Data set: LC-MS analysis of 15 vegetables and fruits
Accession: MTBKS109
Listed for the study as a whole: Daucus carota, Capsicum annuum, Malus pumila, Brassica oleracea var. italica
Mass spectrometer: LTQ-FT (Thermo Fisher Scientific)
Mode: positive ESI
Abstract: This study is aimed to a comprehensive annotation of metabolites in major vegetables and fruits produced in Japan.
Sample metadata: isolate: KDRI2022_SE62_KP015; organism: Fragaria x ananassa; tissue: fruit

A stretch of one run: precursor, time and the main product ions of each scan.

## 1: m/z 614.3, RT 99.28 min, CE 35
265.2 76
271.0 41
307.4 198
327.3 49
375.1 46
415.3 144
468.9 41
479.1 114
572.0 82
583.2 129
597.3 999

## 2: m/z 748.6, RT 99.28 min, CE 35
271.7 282
278.1 96
318.1 153
326.3 54
329.3 82
353.2 55
354.2 65
417.6 81
444.6 225
448.5 88
449.6 79
503.3 60
512.7 109
528.2 75
539.5 57
545.4 202
560.6 72
618.1 140
620.5 60
660.3 92
662.6 72
663.3 67
664.4 371
671.3 103
677.4 73
685.6 132
688.4 191
694.3 169
699.7 78
703.5 305
712.0 196
712.8 65
717.4 484
718.6 139
730.4 999
731.2 364

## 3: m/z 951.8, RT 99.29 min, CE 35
431.3 71
449.2 57
472.4 48
514.7 44
551.3 78
565.7 42
611.6 45
667.4 48
697.6 135
701.5 90
934.5 55
935.8 999

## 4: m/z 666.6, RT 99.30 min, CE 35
203.0 61
255.3 79
293.3 139
307.2 62
309.6 66
311.5 90
323.1 60
330.1 117
343.0 111
375.1 66
378.5 78
385.7 74
393.2 65
397.4 290
423.3 199
431.3 105
437.5 100
475.5 109
494.8 188
504.0 70
523.3 73
534.0 83
581.4 78
587.4 165
591.4 70
601.5 76
606.3 69
611.5 64
619.3 222
622.9 157
633.1 357
633.7 135
640.7 128
645.2 131
649.0 62
650.6 999

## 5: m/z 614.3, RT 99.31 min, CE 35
221.2 67
228.0 52
234.1 50
265.1 126
283.0 86
286.6 60
305.5 105
306.7 175
307.5 341
308.3 56
327.4 77
331.3 98
333.6 102
346.4 51
361.5 90
375.2 118
383.2 54
396.3 65
415.3 310
479.4 142
483.3 87
509.4 48
546.9 65
553.7 72
555.5 113
561.1 92
565.3 111
567.7 164
572.3 270
573.2 174
578.7 71
583.3 113
586.6 60
595.4 237
596.8 999
597.5 744

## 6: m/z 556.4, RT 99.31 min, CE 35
301.2 49
331.0 48
371.2 66
435.0 88
539.3 999

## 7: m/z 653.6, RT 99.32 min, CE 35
187.1 74
191.0 89
200.8 109
215.1 114
219.1 106
331.1 82
337.1 95
356.3 103
371.3 76
372.4 94
373.3 133
380.3 92
383.2 609
384.4 202
389.3 187
390.4 136
400.6 111
401.3 113
404.4 116
407.1 75
409.3 134
420.1 132
426.1 76
439.4 77
482.6 130
494.3 82
566.2 83
569.6 115
573.4 95
600.8 280
605.4 97
608.4 114
618.3 356
620.4 83
635.5 207
636.6 999

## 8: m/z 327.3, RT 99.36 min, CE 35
250.1 41
282.2 999
310.2 457

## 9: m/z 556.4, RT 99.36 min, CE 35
301.0 51
331.0 45
371.3 46
434.9 77
539.3 999

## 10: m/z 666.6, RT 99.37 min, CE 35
196.0 126
250.1 133
280.2 198
282.3 119
283.4 191
320.8 162
332.2 289
347.0 174
365.5 137
368.3 332
390.4 216
405.5 161
421.3 161
425.8 156
438.1 246
478.4 123
479.5 152
483.8 152
508.7 245
516.1 117
561.8 290
568.3 158
574.8 149
580.2 167
587.4 149
590.2 180
601.1 606
608.5 185
621.3 176
622.4 275
624.0 252
631.7 180
633.1 274
649.9 147
650.6 999
651.5 396

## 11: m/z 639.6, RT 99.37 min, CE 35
213.1 74
237.2 82
265.3 66
282.3 999
283.3 255
308.9 65
333.1 93
334.4 72
335.3 344
341.3 175
345.0 68
359.0 61
361.0 100
372.3 116
387.1 137
390.2 93
391.3 262
399.4 70
401.3 119
407.1 112
408.2 241
409.1 186
451.4 83
469.5 69
527.4 94
553.3 92
564.1 67
577.1 74
595.1 316
595.8 630
599.8 126
607.3 88
609.3 63
613.5 100
622.5 268
623.6 396

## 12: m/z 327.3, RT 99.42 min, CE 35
282.2 999
310.2 392

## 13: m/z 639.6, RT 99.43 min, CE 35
219.0 50
286.8 51
341.3 41
359.0 40
369.3 248
371.3 355
387.4 178
389.2 999
404.4 46
407.0 476
465.6 41
551.4 84
593.3 90
603.4 58
605.3 52
611.5 266
621.5 889

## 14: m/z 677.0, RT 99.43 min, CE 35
189.9 147
210.3 157
254.3 238
263.2 140
266.9 282
287.2 131
300.4 203
343.5 174
391.2 250
397.0 203
400.7 193
412.0 201
435.3 211
443.4 165
470.5 220
486.6 145
489.6 224
497.4 127
531.3 164
541.3 405
546.7 267
547.6 220
588.7 378
603.8 135
617.5 501
619.7 173
623.2 386
627.3 137
632.5 305
640.7 606
641.6 178
643.4 158
645.7 233
648.5 177
658.6 999
659.5 829

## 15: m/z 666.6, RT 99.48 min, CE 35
267.0 137
291.4 74
297.4 70
324.2 74
336.4 199
341.5 66
407.5 69
409.1 99
442.3 124
450.2 83
461.3 67
466.9 81
494.0 83
525.3 86
554.4 96
557.4 74
558.3 74
561.5 107
585.3 98
591.4 131
592.7 215
599.5 179
603.2 76
604.9 73
606.4 173
608.5 150
609.6 77
617.2 103
620.5 136
621.4 76
622.1 62
625.6 201
630.5 169
643.4 128
648.6 999
649.4 216

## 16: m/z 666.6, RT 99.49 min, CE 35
189.2 93
251.0 112
259.3 90
277.1 132
283.3 203
311.4 148
335.3 97
338.1 70
363.5 70
381.1 72
414.3 69
417.4 189
439.5 87
451.2 68
454.4 70
469.6 128
472.9 87
491.1 81
521.7 75
525.0 144
542.3 89
551.4 207
576.7 74
597.5 213
601.2 72
603.4 108
607.8 102
615.4 85
621.4 201
622.6 84
626.8 105
631.2 213
633.3 303
636.1 109
649.5 999
650.6 118

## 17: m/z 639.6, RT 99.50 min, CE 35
246.9 42
335.5 66
368.2 49
369.3 109
371.2 294
387.3 102
389.2 875
390.2 44
406.9 561
429.9 107
435.3 54
467.1 40
555.3 55
558.2 46
565.4 75
579.4 45
593.5 55
596.4 60
597.3 43
603.2 57
611.5 340
612.4 47
620.6 54
621.5 999
639.3 50

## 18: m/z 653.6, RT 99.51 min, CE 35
201.0 84
215.0 71
234.8 51
265.4 52
299.2 110
323.2 82
341.2 97
355.2 87
369.3 110
383.2 499
385.3 44
389.2 104
401.2 173
403.3 69
406.9 60
421.3 80
439.2 98
443.4 46
445.2 56
457.5 43
549.4 53
593.6 59
595.2 67
597.7 42
599.7 52
617.8 146
635.5 999

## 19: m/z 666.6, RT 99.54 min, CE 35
233.4 101
251.1 148
265.3 156
284.2 96
303.4 113
311.4 164
329.3 143
331.2 123
333.2 196
337.3 256
345.3 146
352.5 82
359.1 129
389.3 169
397.3 111
401.2 242
411.4 95
417.3 206
423.3 84
433.1 133
435.1 104
469.7 94
493.4 294
499.4 151
505.3 118
551.0 98
579.6 161
592.6 148
604.9 117
613.7 119
617.4 141
621.4 153
623.5 99
631.6 114
649.2 999
649.8 330

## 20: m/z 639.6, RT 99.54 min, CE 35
249.2 49
287.2 41
369.3 97
371.3 191
387.3 90
389.3 999
391.3 60
406.4 74
407.0 539
429.6 55
449.2 47
567.2 45
579.5 52
603.1 66
605.4 70
611.4 362
621.4 881
639.4 52

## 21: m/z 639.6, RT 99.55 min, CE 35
247.3 107
265.1 102
282.4 798
310.3 50
333.3 80
369.2 71
371.3 130
372.5 54
388.0 53
389.3 302
390.3 203
407.0 116
408.1 103
594.7 999
611.7 61
612.8 89
621.7 338
622.6 356

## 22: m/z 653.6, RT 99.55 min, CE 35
201.0 101
233.0 49
253.2 47
327.2 44
333.2 81
341.3 48
350.3 44
351.2 62
355.1 164
359.2 45
369.1 136
371.4 54
383.2 469
389.3 230
401.1 92
403.3 98
407.0 102
419.1 50
425.4 67
437.3 77
443.5 58
476.5 41
509.4 43
523.4 48
579.5 78
590.3 49
595.4 41
599.7 44
619.4 80
625.5 53
635.3 999
636.0 360

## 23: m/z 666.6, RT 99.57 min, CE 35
269.4 191
291.2 249
313.2 202
343.3 193
362.1 196
375.5 276
381.1 376
448.4 228
475.3 361
522.6 213
523.7 205
535.2 659
541.6 229
543.4 180
546.4 280
555.6 209
562.6 324
564.3 222
577.8 260
585.4 317
591.0 399
592.4 476
599.3 390
603.5 396
606.6 289
608.5 262
609.6 504
612.4 426
617.6 326
621.9 375
623.6 187
625.5 208
631.3 478
634.5 423
648.5 999
649.4 428

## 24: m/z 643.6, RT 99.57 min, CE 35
308.5 45
315.1 50
333.4 49
335.4 999
336.4 142
337.6 60
353.4 48
369.4 43
597.5 67
625.4 251
643.4 61

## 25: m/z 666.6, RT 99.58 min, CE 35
203.2 121
285.2 120
310.1 149
311.3 134
312.7 135
333.1 73
359.2 107
381.5 103
406.6 161
416.0 78
417.6 161
419.5 94
429.1 135
435.0 154
441.2 76
447.3 80
457.6 88
491.1 171
503.6 94
530.5 77
535.1 183
537.9 96
561.2 88
579.2 113
593.5 215
597.6 134
605.4 220
607.1 221
611.4 105
613.4 72
621.4 73
631.6 183
632.4 90
636.3 138
649.4 999
650.6 132

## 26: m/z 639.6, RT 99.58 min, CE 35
247.1 62
265.0 47
282.3 999
283.3 62
306.2 41
333.3 158
334.1 57
369.1 121
370.2 51
371.3 213
389.3 356
390.3 273
407.1 161
408.0 114
580.5 44
582.4 63
594.6 987
595.7 44
599.3 49
609.6 46
611.6 98
612.5 101
613.6 45
621.5 310
622.6 463
623.3 68
623.9 42

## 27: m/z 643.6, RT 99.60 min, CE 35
239.4 51
308.5 94
310.3 108
333.6 57
334.3 80
335.3 999
336.4 260
349.4 51
351.4 90
355.0 73
363.1 62
365.1 48
405.2 46
409.8 56
445.1 48
449.6 74
475.4 52
511.3 43
539.3 52
544.3 59
568.7 72
569.4 61
575.6 46
589.7 99
606.8 81
608.4 63
609.4 60
625.4 496
626.4 160
643.7 88

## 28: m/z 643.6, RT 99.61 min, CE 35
283.0 46
293.3 62
335.6 255
336.3 98
348.3 58
349.0 74
349.8 44
355.4 82
365.3 85
399.9 71
422.4 54
437.6 54
459.2 107
470.5 67
484.9 47
496.7 82
512.2 66
519.0 75
523.3 217
535.3 62
547.6 68
559.2 44
586.7 92
591.6 41
594.9 90
608.0 133
609.2 54
626.4 401
627.1 999
627.7 94
643.5 58

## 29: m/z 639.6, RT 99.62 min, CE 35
200.8 49
235.3 55
247.0 41
253.9 62
265.2 47
275.1 44
282.2 999
303.2 57
333.3 104
369.2 101
370.1 42
371.2 100
372.2 66
387.7 41
389.2 444
390.2 239
406.3 56
407.2 156
408.1 202
412.4 47
427.4 45
570.6 40
580.6 48
582.4 40
591.2 97
594.7 897
604.2 40
611.6 245
612.7 74
621.5 312
622.5 658
623.4 160

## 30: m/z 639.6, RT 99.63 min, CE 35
233.0 50
282.3 572
283.2 254
291.2 51
305.4 56
308.2 80
309.0 91
333.5 109
335.4 234
369.2 59
371.1 86
373.5 68
388.6 61
389.3 99
390.4 146
391.3 246
407.2 51
408.1 112
408.9 161
426.7 57
471.4 166
493.3 63
511.4 140
553.2 87
565.0 64
567.3 96
581.6 51
585.2 61
594.6 127
595.6 999
600.4 72
606.4 62
612.5 110
613.6 193
622.9 529
623.7 365

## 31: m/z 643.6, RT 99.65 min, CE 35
296.8 47
309.3 51
321.3 56
335.4 999
336.5 308
342.2 51
494.6 71
506.5 42
511.2 48
522.6 65
525.4 42
585.3 83
596.6 52
624.8 260
625.5 388
626.2 138
643.8 48

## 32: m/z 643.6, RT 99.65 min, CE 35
205.2 89
209.1 79
249.3 90
281.2 107
295.4 60
333.2 75
335.5 594
336.5 721
337.8 226
357.1 75
367.1 110
368.2 159
389.3 48
399.3 141
411.2 87
415.3 80
419.4 91
440.6 52
442.2 54
459.3 127
523.2 330
551.8 70
559.6 55
562.7 57
577.4 88
585.2 145
594.9 47
595.6 58
598.5 164
608.1 108
608.9 66
609.5 69
616.5 59
626.4 395
627.2 999
635.6 59

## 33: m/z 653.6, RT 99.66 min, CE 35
201.1 66
214.8 89
219.1 44
229.0 50
299.2 44
316.8 49
323.4 80
327.0 55
355.3 90
371.3 66
373.4 67
383.4 298
389.2 174
400.6 81
401.5 63
403.0 50
407.0 56
509.1 91
593.4 47
595.3 62
599.4 57
615.3 55
617.3 70
618.3 58
634.5 61
635.5 999

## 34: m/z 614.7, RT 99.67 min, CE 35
221.2 43
227.1 63
243.0 57
267.0 85
307.4 313
308.2 66
315.0 91
326.9 47
333.6 74
351.3 53
369.1 42
375.1 66
409.4 40
415.3 152
451.6 56
465.3 67
467.2 44
479.2 65
508.2 51
526.7 42
533.6 50
546.8 45
554.3 77
565.4 100
571.3 60
573.1 86
579.2 138
582.8 70
583.4 106
585.6 82
596.6 348
597.4 999

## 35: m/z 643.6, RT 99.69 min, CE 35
215.3 92
229.5 77
281.2 89
289.0 65
333.3 64
335.5 309
336.3 743
342.9 105
351.3 103
353.0 62
354.5 68
393.0 76
400.2 74
407.3 65
416.4 69
427.5 84
447.3 99
459.8 62
481.2 100
507.5 97
519.5 102
523.0 783
543.9 75
549.0 73
555.2 64
556.2 89
559.6 125
561.1 70
565.3 78
570.5 93
590.6 85
591.4 86
595.2 74
608.5 119
626.2 192
627.2 999

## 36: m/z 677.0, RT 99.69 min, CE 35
271.0 163
298.2 137
299.1 137
305.1 135
335.4 226
346.6 166
351.6 174
365.3 169
379.2 143
409.2 245
421.3 239
433.3 161
451.6 154
463.3 285
465.5 171
473.1 435
480.0 179
491.0 146
529.5 159
551.4 517
575.5 152
576.4 156
600.2 311
609.4 185
616.8 368
617.5 139
619.2 168
622.0 373
626.4 427
629.9 142
640.0 234
640.7 705
643.4 238
646.8 232
658.4 999
659.6 835

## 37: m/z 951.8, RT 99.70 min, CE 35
417.5 41
431.2 66
567.3 43
577.3 46
621.5 41
683.6 48
697.6 150
701.4 97
726.1 67
769.2 53
933.4 43
934.0 67
935.8 999

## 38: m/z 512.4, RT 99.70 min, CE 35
301.0 45
327.2 50
390.8 58
495.3 999

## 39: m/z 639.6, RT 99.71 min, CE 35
191.2 104
265.2 136
282.3 503
283.3 660
289.0 66
290.9 66
309.7 64
333.5 388
335.3 310
341.1 64
357.1 63
370.2 176
372.3 108
389.6 104
390.4 120
391.5 273
407.0 96
408.9 104
493.2 111
496.6 73
511.3 81
521.2 98
537.2 74
544.8 71
553.4 74
567.3 76
574.3 96
581.4 64
583.6 83
595.7 874
605.4 96
610.5 93
612.5 70
622.5 709
623.5 999
624.4 162

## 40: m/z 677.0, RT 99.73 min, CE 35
269.3 209
291.2 264
292.3 225
306.4 212
311.1 308
323.1 376
325.1 432
373.5 287
387.1 180
415.4 188
451.3 201
458.3 282
463.5 300
464.5 261
473.0 176
501.5 179
508.2 693
528.4 252
557.6 264
563.8 240
567.3 232
574.5 171
603.5 656
607.3 202
613.4 168
617.9 432
619.6 552
627.5 253
629.6 337
640.7 689
641.7 511
643.3 214
645.1 232
647.6 269
658.3 999
659.4 602
